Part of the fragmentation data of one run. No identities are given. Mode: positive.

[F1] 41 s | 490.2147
171.0770	332
189.0878	251
203.1039	999
204.1044	176
217.0827	489
218.0874	103
226.0750	92
260.1241	118
270.1152	94
274.1409	94

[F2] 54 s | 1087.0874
120.0822	81
166.0853	136
204.0437	55
227.0822	80
541.2139	49
589.1270	62
780.6636	78
922.0068	999
923.0131	178
924.0093	85

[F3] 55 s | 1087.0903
120.0841	110
166.0839	202
188.0660	92
350.1217	52
393.1549	53
436.9459	70
921.5889	64
922.0121	999
923.0061	178
1058.1093	62

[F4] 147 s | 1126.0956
147.0697	81
188.0694	389
205.0014	102
205.0966	999
206.1027	138
387.2542	83
791.2853	84
880.3461	91
922.0156	236
950.5062	84

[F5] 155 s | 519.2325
102.0561	293
195.0801	202
197.1293	635
215.1392	999
225.1223	468
241.0838	528
243.1340	298
259.0918	480
277.1008	236
302.1296	213

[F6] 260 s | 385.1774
183.1476	44
255.1130	272
257.1058	48
283.1089	90
301.1161	71
311.1020	121
337.1519	68
367.1651	176
368.1720	68
385.1773	999

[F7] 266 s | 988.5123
214.1351	190
230.1600	179
245.1132	288
262.1191	225
360.1967	242
361.2038	179
469.2389	179
480.2812	244
986.5281	242
988.5148	999

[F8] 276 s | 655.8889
195.1121	83
342.1794	100
376.2231	133
419.7582	68
444.2440	87
468.2746	68
473.2769	999
474.2801	305
572.3433	140
624.3763	69

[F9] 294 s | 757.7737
124.0790	253
344.1762	305
360.1871	425
402.2340	240
440.2419	334
453.2473	272
473.2760	999
474.2862	363
535.7870	250
726.1981	240

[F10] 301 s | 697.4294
168.1039	168
169.1313	346
279.1686	168
361.1967	195
473.2769	999
473.3270	226
474.2789	276
475.2845	168
631.2139	166
641.3328	168

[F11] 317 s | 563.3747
158.0824	123
179.0824	117
229.1649	132
250.1828	131
344.0418	123
376.9034	125
404.1550	119
451.8345	119
557.3471	115
563.3745	999

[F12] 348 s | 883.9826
235.0707	102
248.1623	133
357.1283	124
387.1335	102
453.1882	999
453.2473	150
454.1942	300
552.1826	98
651.2811	167
764.3702	124

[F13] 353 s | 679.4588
233.1241	91
250.9694	87
276.2338	86
283.0819	103
438.2056	110
468.2751	99
470.9676	83
472.3189	87
658.8705	83
679.4612	999

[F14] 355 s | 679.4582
151.1563	113
171.0575	120
179.8224	106
181.0614	104
249.0454	109
321.2214	115
354.6750	125
362.8720	177
522.9399	116
679.4598	999

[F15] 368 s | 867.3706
348.3505	18
437.1909	45
452.3159	30
453.1660	999
454.1707	155
454.2347	21
454.2712	19
455.1654	155
456.1696	24
563.2614	24

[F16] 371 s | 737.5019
131.0032	142
134.0185	106
151.0075	96
209.1582	96
429.1562	98
437.1958	616
438.1965	139
503.9419	100
544.4323	96
737.4996	999

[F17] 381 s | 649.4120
189.1316	142
219.0149	154
288.2560	167
290.9964	181
347.0236	158
361.0836	156
525.9863	156
565.6467	156
603.4283	133
649.4142	999

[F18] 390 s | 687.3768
317.1424	119
335.1518	207
336.1578	74
337.1541	46
353.1634	165
355.1604	47
409.1893	999
410.1904	183
411.1918	95
595.3308	66

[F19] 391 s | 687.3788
317.1432	57
318.1464	53
335.1534	170
336.1581	51
353.1649	156
354.1628	38
409.1898	999
410.1912	240
411.1901	59
595.3334	52

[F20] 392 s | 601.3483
72.9495	102
128.0770	141
135.0029	112
185.0287	113
323.1592	999
324.1586	342
353.1646	108
419.1868	104
428.1436	104
437.0952	108

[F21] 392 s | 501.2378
123.0783	105
218.7827	112
225.0130	132
242.0867	122
317.1437	311
335.1527	751
336.1562	120
353.1640	688
409.1894	999
410.1934	137

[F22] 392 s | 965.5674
367.1454	88
409.1903	999
410.1931	110
500.9163	93
564.1965	85
595.3331	150
596.3235	100
602.2573	97
662.5292	88
687.3729	102

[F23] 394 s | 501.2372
317.1404	280
335.1517	999
336.1553	275
337.1538	122
342.6605	142
353.1633	433
354.1668	135
403.2084	129
409.1876	217
410.1899	123

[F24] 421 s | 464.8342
117.0936	86
188.9512	90
241.0022	79
305.2223	83
366.7111	100
385.2910	999
386.2974	87
386.3476	107
387.2953	156
424.2734	87

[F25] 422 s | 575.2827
133.0900	145
169.2119	152
206.9420	136
214.1588	118
274.1928	130
333.2362	141
428.9095	136
432.2715	121
481.2320	194
575.2812	999

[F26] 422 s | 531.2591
223.1207	134
266.9208	123
283.0422	158
308.0493	132
320.1437	117
359.0736	162
411.0182	132
411.3022	265
451.3176	177
531.2565	999

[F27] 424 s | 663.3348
118.0860	117
133.0878	104
164.0791	101
265.0818	108
268.1655	114
292.1503	129
333.8344	110
460.8066	138
661.4504	224
663.3354	999

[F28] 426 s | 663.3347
198.1153	70
292.9186	82
320.6873	85
337.0894	71
365.1314	94
437.2111	74
443.7948	81
518.4041	83
661.4434	85
663.3337	999

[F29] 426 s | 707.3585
168.8289	113
214.8774	98
243.2849	101
311.0705	104
381.8823	103
473.4855	106
605.1968	111
606.4349	124
607.4025	109
707.3594	999

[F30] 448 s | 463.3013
145.0649	119
164.9257	105
175.0351	103
203.1018	121
216.8754	125
221.0879	127
337.1626	121
375.9504	117
460.2693	119
463.2990	999

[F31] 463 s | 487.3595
86.0975	194
119.0906	172
193.1166	216
251.1269	155
258.1308	161
274.1207	172
343.2126	155
371.1634	169
481.1255	155
487.3598	999

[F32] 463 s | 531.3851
101.0005	102
188.9622	108
204.9248	130
222.8710	102
234.8878	147
249.3062	113
256.1894	125
259.0035	151
370.3328	123
531.3853	999

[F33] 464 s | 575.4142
82.9433	132
261.1355	117
306.0184	131
324.1288	114
368.9189	114
377.2780	132
391.0392	114
407.1620	119
569.3411	125
575.4113	999

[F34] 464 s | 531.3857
119.0863	128
151.0051	124
193.0393	102
241.1752	100
256.8263	110
293.1846	124
360.9517	104
405.2549	126
471.2298	155
531.3865	999

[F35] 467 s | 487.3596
111.9339	114
149.0036	126
199.1268	109
207.9379	126
257.0076	118
317.1021	116
318.0232	112
427.2196	116
427.3827	143
487.3588	999

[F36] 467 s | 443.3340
102.0922	116
115.0363	93
165.0891	125
185.1314	100
283.2642	100
297.2522	105
363.3383	98
373.9488	127
381.1254	105
443.3348	999

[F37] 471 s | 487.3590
157.0791	74
166.9795	67
176.0597	63
198.2386	86
224.0923	83
285.2700	73
326.3081	103
377.2428	68
383.1889	68
487.3600	999

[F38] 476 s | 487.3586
132.9848	97
134.0346	109
176.0731	136
201.0755	105
224.0240	122
287.1401	111
311.2989	136
312.3098	148
341.9984	117
487.3581	999

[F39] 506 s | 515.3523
251.0552	131
283.2597	242
303.2040	165
307.1068	167
329.1545	131
367.3239	111
404.2057	120
457.3352	138
512.5007	228
515.3560	999

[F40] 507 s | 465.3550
102.0881	68
123.1265	70
176.0780	75
186.9370	69
233.1176	79
326.7603	77
353.2300	117
358.9933	74
389.2948	75
465.3551	999

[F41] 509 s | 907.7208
132.0533	63
185.1583	45
208.9653	51
251.1865	56
318.2216	45
464.8909	49
465.3557	999
466.3593	352
467.3607	136
492.3347	46

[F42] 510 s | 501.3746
113.0218	124
163.0750	103
179.0690	120
183.1164	109
197.0763	198
239.0526	141
327.2209	122
331.1993	107
439.1338	109
501.3765	999

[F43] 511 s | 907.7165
249.0645	179
252.1359	151
316.0022	110
465.3542	999
466.3557	322
504.8255	141
519.2557	110
680.4291	171
714.3873	128
904.4619	169

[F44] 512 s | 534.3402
107.9632	112
113.1001	113
287.1907	93
299.1543	98
363.1773	112
395.3356	95
422.2143	433
452.3121	96
478.2863	115
534.3389	999

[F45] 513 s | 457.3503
111.0565	76
175.0930	76
176.0677	86
203.0933	83
209.0747	95
222.2629	109
228.2298	75
299.2607	83
301.1343	76
457.3495	999

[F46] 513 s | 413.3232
98.0593	63
98.9749	65
102.0540	72
160.0781	78
263.0952	73
264.1055	67
284.1866	78
352.3580	67
395.0508	71
413.3240	999

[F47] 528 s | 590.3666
218.1478	305
234.1463	279
244.1415	218
262.1414	241
418.2225	225
474.2804	228
528.3309	379
530.3391	338
531.3525	453
590.3632	999

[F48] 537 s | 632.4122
80.9474	109
205.0867	104
460.2662	189
461.2587	101
463.2254	159
572.3927	147
573.4104	196
629.4218	108
630.3955	170
632.4102	999

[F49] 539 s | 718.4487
436.2762	124
543.3094	149
546.3024	222
577.5212	242
578.5211	180
597.3244	182
654.0208	140
658.4288	178
659.4271	178
718.4482	999

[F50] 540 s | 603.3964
251.1444	151
269.1511	164
280.1693	151
308.1464	187
388.3114	153
491.2716	158
543.3813	367
544.3892	200
601.5421	158
603.3978	999

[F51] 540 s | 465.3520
133.1017	121
149.0982	99
157.0716	77
177.0899	81
179.0343	94
262.0966	79
310.2157	77
353.1607	87
353.2306	198
465.3537	999

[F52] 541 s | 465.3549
110.0573	83
135.1067	111
163.1155	132
190.1192	124
191.1082	100
191.1462	83
232.1308	141
250.1489	120
353.2269	147
465.3539	999

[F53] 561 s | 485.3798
121.0336	131
201.2026	105
212.8863	72
220.9906	120
228.2390	88
256.2341	81
304.1190	79
389.1153	79
439.2759	84
485.3772	999

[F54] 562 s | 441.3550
119.0842	97
129.1050	85
137.0642	87
166.1331	89
244.0922	106
285.1227	85
310.3072	97
339.8990	101
395.3003	85
441.3557	999

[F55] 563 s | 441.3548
84.0786	138
85.0677	116
89.0573	109
101.0585	123
165.0561	123
175.1563	114
177.0557	138
355.3274	114
371.1596	118
441.3550	999

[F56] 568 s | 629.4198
77.9636	292
88.0471	297
266.1367	999
308.1468	894
319.2298	292
457.3018	297
460.2610	347
566.4225	333
568.4224	342
572.3907	333

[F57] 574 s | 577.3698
273.7842	143
381.2999	91
426.8402	99
466.3065	115
467.3245	104
537.3087	999
538.3076	590
539.3181	181
575.4083	145
577.3674	261

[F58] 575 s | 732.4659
306.1700	188
325.1850	159
349.1783	124
612.4171	102
656.6663	96
672.4492	186
673.4416	187
673.4734	114
729.4921	119
732.4634	999

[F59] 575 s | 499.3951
93.0692	91
134.0252	75
149.0982	77
184.8880	109
223.1024	73
258.8433	91
374.0256	77
432.9734	81
497.3392	82
499.3948	999

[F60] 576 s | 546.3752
183.0711	232
194.1186	207
222.1133	322
223.1174	193
293.1728	999
294.1822	252
295.1863	173
391.2780	275
437.2164	184
546.3763	879

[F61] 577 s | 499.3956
87.0483	147
182.1306	140
185.1558	175
223.0937	252
298.9926	198
346.7905	152
414.3130	138
450.3187	161
477.0746	145
499.3967	999

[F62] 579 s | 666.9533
117.0920	649
203.1270	999
229.1445	762
256.1892	450
261.1738	462
418.2509	580
663.4082	575
663.4619	456
665.4451	762
666.9521	456

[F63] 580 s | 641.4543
223.0956	217
234.1506	194
262.1463	305
278.1388	486
280.1531	999
298.1651	336
477.3183	794
478.3218	246
584.3947	186
641.4464	417

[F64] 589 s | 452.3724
136.1130	83
168.1011	64
171.0014	135
189.0154	166
210.1115	128
301.1389	552
302.1405	55
413.2204	77
413.2654	999
414.2690	206

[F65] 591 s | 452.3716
55.9173	93
170.9981	117
189.0171	162
210.1215	107
270.3123	95
301.1406	436
377.7723	101
413.2665	999
414.2687	284
432.2793	116

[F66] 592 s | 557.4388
109.1043	166
236.1278	176
334.1363	154
335.1945	140
391.2834	191
443.2797	138
444.2968	138
498.3499	188
555.4139	197
557.4387	999

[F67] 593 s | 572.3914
202.1233	169
247.1042	185
248.1266	390
266.1359	310
288.1168	141
400.2416	253
460.2700	275
512.3694	218
513.3664	164
572.3878	999

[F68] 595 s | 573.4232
220.0980	168
247.1081	221
248.0898	164
248.1268	335
359.2318	146
460.2569	222
461.2995	350
489.3537	140
512.3801	240
573.4225	999

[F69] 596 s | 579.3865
117.0945	99
119.0863	90
216.9195	95
382.3064	84
465.2391	82
467.2553	212
468.2701	179
576.4053	92
577.3740	198
579.3858	999

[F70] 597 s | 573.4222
248.1273	183
331.2278	152
332.2258	231
359.2364	160
460.2675	164
461.2989	207
462.3055	180
465.2458	147
527.3491	149
573.4205	999

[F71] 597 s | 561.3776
68.0906	166
237.1149	180
335.2130	152
449.2468	273
451.2706	201
514.8716	149
515.3182	201
559.3871	434
559.5215	324
561.3817	999

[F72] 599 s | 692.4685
386.2152	172
551.4954	221
632.4526	606
633.4525	311
689.4501	188
689.5231	341
690.4428	225
690.5193	239
690.5931	214
692.4673	999

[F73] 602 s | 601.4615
124.0857	105
184.8878	92
191.1790	118
208.1355	95
219.1440	134
263.1575	92
279.0887	111
421.2581	172
574.8600	96
601.4648	999

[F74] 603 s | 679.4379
193.0866	280
221.0854	254
239.0921	441
257.1023	200
307.1912	153
442.3433	164
507.2956	198
567.3181	155
677.4173	575
679.4413	999

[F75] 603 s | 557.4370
80.9486	46
137.0967	39
195.0635	46
221.0909	41
223.0550	39
233.2424	46
350.2083	42
479.3828	48
485.2767	39
557.4383	999

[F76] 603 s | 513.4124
95.0473	111
165.1224	105
193.1248	97
209.9783	87
237.2396	91
256.2622	130
257.2646	94
284.2604	102
318.7824	103
513.4133	999

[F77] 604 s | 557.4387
111.0796	36
209.1276	38
245.1148	41
251.0544	42
283.2570	40
351.8698	38
383.2124	66
541.0467	46
546.1543	35
557.4390	999

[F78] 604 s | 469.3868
135.0029	67
190.9046	63
213.2518	54
218.9678	54
233.1817	58
335.2273	55
453.2594	60
467.3111	58
467.4123	54
469.3855	999

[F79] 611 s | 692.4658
251.0938	461
269.1014	232
325.1605	324
610.4612	198
629.4627	196
632.4376	257
688.4752	204
689.4733	501
690.4722	695
692.4644	999

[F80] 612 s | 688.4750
269.1082	79
306.1348	83
308.1541	98
519.4182	79
573.4073	103
574.3320	109
576.3455	120
577.3524	88
686.4540	152
688.4731	999

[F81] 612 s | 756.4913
177.1162	157
200.1204	163
203.1251	170
229.1394	213
233.1723	165
316.2068	149
475.2804	145
584.3793	211
591.3802	155
756.4937	999

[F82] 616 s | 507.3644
89.0593	119
253.1442	110
361.8513	122
393.2283	124
395.2438	299
461.2900	95
504.2808	135
505.3514	316
505.7692	108
507.3653	999

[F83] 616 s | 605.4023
225.0742	140
322.1626	180
335.2667	140
421.2526	171
493.2725	185
495.2674	132
551.3231	261
602.4360	174
603.4144	204
605.4026	999

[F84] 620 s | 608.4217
195.8584	119
211.0888	138
227.0860	119
239.0531	238
251.0860	124
493.2928	201
554.6891	119
605.4001	999
606.4106	692
608.4156	491

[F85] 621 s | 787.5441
101.0544	135
176.0704	143
185.1125	143
346.1770	167
357.1470	154
617.2384	137
705.5306	285
727.5235	368
728.5240	163
787.5364	999

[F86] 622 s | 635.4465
87.0437	138
175.0326	166
362.2025	141
409.1759	190
521.3094	195
523.3276	192
524.3917	123
620.4823	128
633.4336	936
635.4503	999

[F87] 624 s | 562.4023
282.2785	999
307.1105	221
310.3105	474
363.1750	317
475.3007	185
515.3190	212
559.4351	246
559.5167	684
560.3816	183
560.5236	398

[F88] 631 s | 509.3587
135.0003	96
147.0684	98
228.2324	107
242.9592	96
244.8530	109
256.2617	176
274.2774	98
349.2931	109
397.2335	216
509.3589	999

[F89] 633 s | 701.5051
116.0789	116
215.1721	118
408.2607	131
460.3112	116
589.3679	194
620.9120	121
643.5642	116
698.9543	145
699.4824	147
701.5053	999

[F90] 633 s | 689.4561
175.1296	131
216.9195	120
233.1752	123
288.1172	135
309.1337	137
351.1755	125
430.7585	150
618.5020	125
633.4476	123
689.4567	999

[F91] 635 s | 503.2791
158.9606	138
170.9680	187
217.1211	155
245.1170	232
286.8196	127
386.6595	157
399.2360	146
443.3423	138
457.2794	294
503.2794	999

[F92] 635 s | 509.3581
91.0512	127
133.0970	131
184.8879	138
207.9435	122
256.2631	246
283.2617	153
307.7067	119
336.8067	134
397.2307	324
509.3593	999

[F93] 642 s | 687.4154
80.9494	94
200.0988	96
252.8753	91
262.1452	92
316.3807	90
359.2051	90
501.8112	90
684.4388	117
685.4326	228
687.4114	999

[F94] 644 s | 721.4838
95.0859	139
239.0932	152
249.0671	145
267.0879	177
268.0935	124
335.2100	132
471.2856	122
670.4048	128
719.4756	218
721.4868	999

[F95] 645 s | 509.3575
256.2585	194
256.9148	107
286.1196	123
356.2000	103
397.2354	294
398.2386	169
469.3299	287
471.3332	166
507.4733	120
509.3580	999

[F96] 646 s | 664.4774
242.1230	158
324.1458	181
381.2140	154
510.3370	179
550.3713	179
552.3497	422
553.3545	158
661.4578	292
662.4891	999
664.4759	453

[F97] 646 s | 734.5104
157.0215	142
157.1266	144
259.1277	157
264.1857	131
286.1768	136
428.8050	134
432.2450	136
442.9613	136
731.5491	282
734.5167	999

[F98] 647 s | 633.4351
206.8988	158
226.9505	187
283.2727	152
296.8996	145
313.0374	150
372.1637	152
521.3115	306
523.3213	154
631.4111	209
633.4306	999

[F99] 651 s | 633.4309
226.9559	92
259.0027	88
328.0080	82
521.3109	419
522.3074	127
522.3483	137
523.3203	286
524.3076	89
631.4054	173
633.4307	999

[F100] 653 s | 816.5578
278.8728	114
283.1165	177
362.1596	106
414.7533	112
417.2590	113
423.2537	114
756.5360	146
814.5345	275
815.0262	230
816.5591	999

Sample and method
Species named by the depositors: Homo sapiens
Instrument: maXis
Preparation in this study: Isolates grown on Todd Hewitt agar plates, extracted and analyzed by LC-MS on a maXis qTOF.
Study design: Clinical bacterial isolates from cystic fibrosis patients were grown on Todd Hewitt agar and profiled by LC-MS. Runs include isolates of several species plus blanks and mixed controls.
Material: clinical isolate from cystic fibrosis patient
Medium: Todd Hewitt agar
Project: CF Strains Todd Hewitt Agar
